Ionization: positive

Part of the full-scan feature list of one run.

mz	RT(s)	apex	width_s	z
424.378	947	1.3e2	4	-
585.503	947	1.0e2	4	-
645.603	947	8.2e1	11	-
655.589	947	8.0e1	6	-
446.355	947	7.8e1	3	-
677.664	947	6.5e1	3	-
485.496	947	6.3e1	5	-
351.272	947	5.8e1	5	-
428.423	947	5.6e1	8	-
671.620	947	5.6e1	3	-
415.311	947	5.4e1	5	-
273.172	947	5.4e1	7	-
367.314	947	5.0e1	7	-
716.699	947	4.9e1	6	-
678.251	947	4.8e1	19	-
327.263	947	3.7e1	3	-
567.560	947	1.6e2	12	-
584.503	947	1.5e2	17	-
491.427	947	1.2e2	7	-
485.384	947	1.2e2	6	-
527.538	947	1.1e2	25	-
486.404	947	9.6e1	11	-
513.520	947	9.5e1	27	-
441.353	947	8.8e1	8	-
611.529	947	7.7e1	5	-
442.433	947	7.3e1	5	-
692.682	947	7.3e1	6	-
397.345	947	6.6e1	9	-
419.332	947	6.6e1	6	-
660.504	947	6.4e1	7	-
673.637	947	6.1e1	7	-
412.387	947	5.9e1	5	-
471.473	947	5.3e1	11	-
423.359	948	1.3e2	11	-
502.437	948	1.3e2	66	-
445.338	948	1.2e2	4	-
541.548	948	1.1e2	12	-
658.625	948	1.0e2	8	-
746.570	948	9.1e1	3	1
678.682	948	9.1e1	23	-
408.360	948	8.9e1	22	-
366.323	948	8.2e1	5	-
663.647	948	7.6e1	5	-
457.351	948	6.7e1	15	-
354.195	948	6.0e1	3	-
707.489	948	4.3e1	3	-
395.346	948	4.1e1	7	-
630.459	948	3.7e1	4	-
545.477	948	1.4e2	18	-
559.496	948	1.4e2	32	-
612.531	948	1.3e2	5	-
486.502	948	6.0e1	9	-
381.322	948	4.5e1	4	-
834.602	948	4.2e1	6	-
396.339	949	1.3e2	44	-
335.281	949	1.2e2	24	-
609.598	949	1.1e2	6	-
514.437	949	9.3e1	5	-
610.526	949	8.3e1	5	-
686.531	949	6.3e1	8	-
458.475	949	5.2e1	8	-
463.397	949	1.1e2	19	-
613.532	949	1.1e2	9	-
668.618	949	1.0e2	4	-
514.528	949	7.7e1	10	-
556.584	949	7.6e1	4	-
426.401	949	7.3e1	5	-
365.290	949	5.9e1	7	-
920.700	949	5.7e1	7	-
701.552	949	4.9e1	4	-
582.589	950	1.6e2	4	-
447.366	950	1.2e2	8	-
635.615	950	1.1e2	15	-
487.396	950	1.1e2	4	-
425.376	950	1.0e2	11	-
501.407	950	9.5e1	7	-
746.555	950	9.1e1	4	-
540.441	950	8.9e1	18	-
500.513	950	6.9e1	9	-
554.445	950	6.8e1	3	-
790.596	950	6.3e1	5	-
675.648	950	6.3e1	4	-
665.670	950	5.2e1	4	-
217.110	950	4.4e1	22	-
791.581	950	4.3e1	5	-
718.716	950	3.9e1	3	-
389.284	950	3.8e1	6	-
249.190	950	3.7e1	5	-
519.468	950	1.6e2	76	-
585.495	950	1.1e2	6	-
672.630	950	1.1e2	4	-
472.383	950	6.6e1	25	-
444.346	950	4.9e1	8	-
605.575	951	1.6e2	17	-
656.574	951	1.4e2	11	-
712.624	951	9.1e1	10	-
629.573	951	8.1e1	7	-
672.521	951	5.4e1	13	-
489.331	951	5.3e1	10	-
716.702	951	4.5e1	5	-
414.396	951	4.2e1	3	-
382.337	951	3.8e1	11	-
650.643	951	1.4e2	10	-
527.424	951	1.0e2	15	-
652.661	951	1.0e2	7	-
528.548	951	8.8e1	18	-
659.511	951	7.7e1	10	-
663.462	951	6.4e1	7	-
696.609	951	6.2e1	5	-
921.708	951	5.7e1	14	-
398.373	951	4.1e1	5	-
456.345	951	3.6e1	5	-
465.406	952	1.6e2	9	-
615.527	952	1.6e2	8	-
467.429	952	1.3e2	37	-
595.592	952	1.2e2	16	-
449.381	952	1.2e2	37	-
485.381	952	1.2e2	6	-
462.402	952	1.1e2	24	-
645.595	952	8.6e1	5	-
740.640	952	5.6e1	6	-
102.088	952	4.7e1	5	-
488.414	952	1.1e2	7	-
463.389	952	1.0e2	4	-
499.399	952	1.0e2	11	-
338.347	952	8.3e1	4	-
471.363	952	7.5e1	11	-
556.576	952	7.3e1	10	-
415.303	952	6.6e1	6	-
639.658	952	6.1e1	6	-
533.377	952	6.0e1	7	-
341.289	952	5.8e1	4	-
920.707	952	5.8e1	4	-
699.616	952	5.7e1	7	-
141.991	952	5.6e1	5	-
432.353	952	4.5e1	9	-
405.330	952	4.4e1	5	-
351.272	952	4.3e1	11	-
413.384	952	4.0e1	6	-
624.630	953	1.5e2	9	-
633.601	953	1.2e2	11	-
654.604	953	1.0e2	2	-
663.651	953	8.1e1	5	-
485.493	953	7.5e1	9	-
434.368	953	7.4e1	4	-
675.512	953	5.1e1	3	-
664.506	953	5.0e1	5	-
313.246	953	4.9e1	4	-
406.343	953	4.7e1	8	-
642.572	953	1.5e2	19	-
514.536	953	6.7e1	8	-
142.994	953	4.3e1	4	-
760.575	953	3.8e1	4	-
487.388	954	1.2e2	6	-
512.415	954	1.2e2	5	-
543.446	954	1.1e2	7	-
475.396	954	1.1e2	4	-
527.535	954	9.7e1	6	-
714.631	954	9.1e1	7	-
553.407	954	9.0e1	4	-
611.624	954	6.8e1	7	-
625.645	954	6.2e1	9	-
716.686	954	6.1e1	8	-
790.582	954	6.1e1	13	-
407.340	954	6.0e1	12	-
431.343	954	5.2e1	4	-
414.402	954	5.0e1	3	-
339.273	954	3.6e1	3	-
644.600	954	1.5e2	12	-
454.435	954	1.3e2	6	-
477.413	954	1.3e2	11	-
437.377	954	1.2e2	6	-
459.359	954	1.1e2	15	-
461.382	954	1.1e2	15	-
451.387	954	1.0e2	6	-
182.973	954	1.0e2	19	-
433.348	954	8.7e1	7	-
513.515	954	8.3e1	4	-
570.595	954	7.1e1	10	-
500.419	954	7.0e1	4	-
675.640	954	7.0e1	6	-
542.566	954	6.9e1	9	-
616.453	954	6.7e1	5	-
371.285	954	5.2e1	4	-
336.296	954	4.4e1	6	-
413.286	954	4.1e1	5	-
547.495	955	1.6e2	6	-
619.588	955	1.4e2	30	-
557.470	955	1.2e2	11	-
702.539	955	1.1e2	7	-
555.564	955	1.1e2	18	-
473.376	955	1.1e2	12	-
674.647	955	1.1e2	10	-
690.666	955	9.4e1	3	-
469.453	955	9.4e1	7	-
499.506	955	8.7e1	5	-
583.592	955	8.6e1	6	-
455.432	955	7.9e1	4	-
610.517	955	7.7e1	4	-
457.350	955	7.3e1	8	-
349.287	955	4.9e1	4	-
628.560	955	1.5e2	6	-
410.357	955	1.5e2	18	-
658.615	955	1.2e2	11	-
409.356	955	8.7e1	24	-
377.297	955	8.5e1	11	-
617.466	955	4.7e1	5	-
497.482	956	1.4e2	35	-
450.400	956	1.3e2	28	-
541.544	956	1.2e2	13	-
527.430	956	1.2e2	4	-
726.645	956	7.5e1	8	-
412.382	956	5.7e1	8	-
689.672	956	5.1e1	6	-
395.344	956	4.8e1	5	-
417.319	956	4.2e1	3	-
489.406	956	1.3e2	3	-
474.399	956	1.0e2	15	-
658.623	956	9.2e1	4	-
710.623	956	5.9e1	7	-
669.607	956	5.1e1	5	-
624.637	957	1.2e2	6	-
186.982	957	8.8e1	6	-
597.497	957	8.7e1	11	-
649.633	957	8.7e1	9	-
485.490	957	5.6e1	20	-
689.532	957	5.5e1	9	-
445.336	957	1.4e2	5	-
660.634	957	1.3e2	41	-
436.386	957	1.2e2	44	-
482.397	957	1.1e2	6	-
439.391	957	1.0e2	22	-
475.402	957	9.9e1	3	-
397.346	957	7.2e1	6	-
353.289	957	7.2e1	5	-
624.531	957	6.7e1	3	-
403.304	957	3.5e1	5	-
476.418	958	1.3e2	31	-
587.526	958	1.3e2	27	-
487.381	958	1.2e2	4	-
421.355	958	1.1e2	4	-
448.386	958	1.0e2	41	-
353.293	958	8.5e1	23	-
499.501	958	7.9e1	7	-
583.486	958	7.4e1	4	-
686.527	958	6.9e1	5	-
583.603	958	6.9e1	4	-
696.635	958	6.6e1	10	-
407.334	958	6.5e1	6	-
394.345	958	6.3e1	5	-
102.094	958	4.4e1	5	-
610.180	958	4.3e1	4	-
730.555	958	3.4e1	4	-
581.577	958	1.6e2	7	-
452.410	958	1.6e2	30	-
468.453	958	1.4e2	4	-
601.528	958	1.4e2	5	-
559.494	958	1.2e2	6	-
453.405	958	1.2e2	19	-
631.591	958	9.1e1	6	-
527.541	958	8.1e1	3	-
528.547	958	7.6e1	13	-
569.466	958	6.5e1	5	-
533.378	958	5.8e1	7	-
432.358	958	4.8e1	8	-
389.289	958	4.6e1	11	-
465.414	959	1.3e2	8	-
569.445	959	1.0e2	4	-
448.381	959	9.8e1	11	-
661.634	959	9.1e1	6	-
641.561	959	8.6e1	5	-
394.349	959	7.2e1	21	-
352.309	959	6.9e1	26	-
338.346	959	6.4e1	5	-
479.432	959	1.3e2	19	-
640.580	959	1.3e2	8	-
573.516	959	1.2e2	7	-
686.647	959	9.0e1	35	-
422.369	959	8.7e1	6	-
419.334	959	6.8e1	8	-
471.470	959	4.6e1	7	-
597.617	959	4.6e1	4	-
703.671	959	4.5e1	4	-
384.358	959	3.6e1	10	-
493.452	960	1.5e2	44	-
572.431	960	1.2e2	9	-
698.621	960	9.8e1	5	-
501.412	960	9.7e1	12	-
657.564	960	9.5e1	4	-
377.303	960	8.5e1	10	-
568.465	960	7.8e1	7	-
645.611	960	7.0e1	7	-
489.332	960	6.4e1	3	-
661.475	960	5.0e1	5	-
589.545	960	1.6e2	14	-
690.680	960	7.6e1	5	-
611.620	960	7.6e1	4	-
920.711	960	6.9e1	5	-
486.501	960	5.6e1	10	-
716.693	960	5.6e1	6	-
420.360	960	5.4e1	6	-
626.572	961	1.5e2	6	-
505.444	961	1.4e2	15	-
658.512	961	1.3e2	5	-
569.582	961	1.0e2	13	-
690.667	961	9.8e1	6	-
653.662	961	5.7e1	4	-
687.540	961	5.2e1	5	-
732.581	961	4.0e1	4	-
403.294	961	3.9e1	4	-
529.433	961	1.6e2	14	-
502.434	961	9.8e1	3	-
665.663	961	6.9e1	8	-
429.324	961	6.6e1	5	-
680.705	961	5.7e1	5	-
711.607	961	5.4e1	4	-
672.497	961	5.2e1	4	-
921.698	961	5.2e1	8	-
689.673	961	5.0e1	3	-
282.281	961	5.0e1	15	-
667.696	961	3.6e1	7	-
603.556	962	1.5e2	20	-
571.478	962	1.4e2	28	-
437.377	962	1.3e2	42	-
470.465	962	1.1e2	28	-
575.424	962	8.3e1	6	-
616.452	962	6.1e1	4	-
291.261	962	5.0e1	5	-
728.704	962	4.0e1	5	-
379.307	962	1.1e2	21	-
672.630	962	1.0e2	10	-
585.503	962	1.0e2	8	-
541.550	962	9.9e1	4	-
688.660	962	9.6e1	18	-
629.577	962	9.5e1	4	-
651.652	962	8.0e1	11	-
313.243	962	6.0e1	7	-
617.463	962	5.9e1	8	-
691.678	962	5.7e1	4	-
570.599	962	5.6e1	4	-
687.651	962	5.3e1	8	-
428.411	962	4.9e1	4	-
610.188	962	3.8e1	3	-
662.645	963	1.6e2	32	-
610.608	963	1.5e2	5	-
654.587	963	9.2e1	3	-
434.368	963	7.3e1	12	-
457.355	963	6.8e1	5	-
710.629	963	6.3e1	8	-
461.277	963	5.8e1	5	-
341.286	963	5.7e1	10	-
565.431	963	5.6e1	3	-
387.271	963	3.8e1	3	-
426.396	964	1.5e2	12	-
595.585	964	1.3e2	4	-
487.387	964	1.3e2	5	-
451.393	964	1.2e2	12	-
674.651	964	1.1e2	7	-
462.399	964	1.0e2	29	-
391.295	964	1.0e2	37	-
499.392	964	1.0e2	9	-
513.418	964	9.3e1	10	-
584.498	964	1.5e2	9	-
612.526	964	1.2e2	3	-
658.501	964	1.2e2	4	-
515.427	964	1.1e2	14	-
617.582	964	9.5e1	2	-
631.596	964	9.3e1	5	-
638.544	964	8.6e1	7	-
471.370	964	7.3e1	4	-
542.567	964	7.3e1	12	-
432.348	964	3.7e1	10	-
589.537	965	1.5e2	6	-
468.452	965	1.2e2	5	-
573.519	965	1.1e2	5	-
621.606	965	1.1e2	16	-
422.373	965	8.6e1	5	-
486.398	965	7.8e1	12	-
407.340	965	6.1e1	14	-
313.239	965	5.7e1	7	-
351.279	965	4.1e1	4	-
688.497	965	3.4e1	5	-
666.644	965	1.2e2	5	-
670.590	965	1.0e2	2	-
443.338	965	9.4e1	38	-
671.587	965	9.0e1	9	-
663.466	965	5.4e1	5	-
378.304	965	4.1e1	5	-
542.448	966	1.6e2	36	-
686.533	966	1.3e2	13	-
425.375	966	1.1e2	22	-
661.628	966	8.1e1	7	-
446.357	966	7.9e1	7	-
637.644	966	7.7e1	8	-
513.524	966	7.6e1	4	-
461.274	966	6.4e1	9	-
639.659	966	6.2e1	8	-
584.506	966	1.6e2	11	-
674.637	966	1.2e2	3	-
502.429	966	1.2e2	14	-
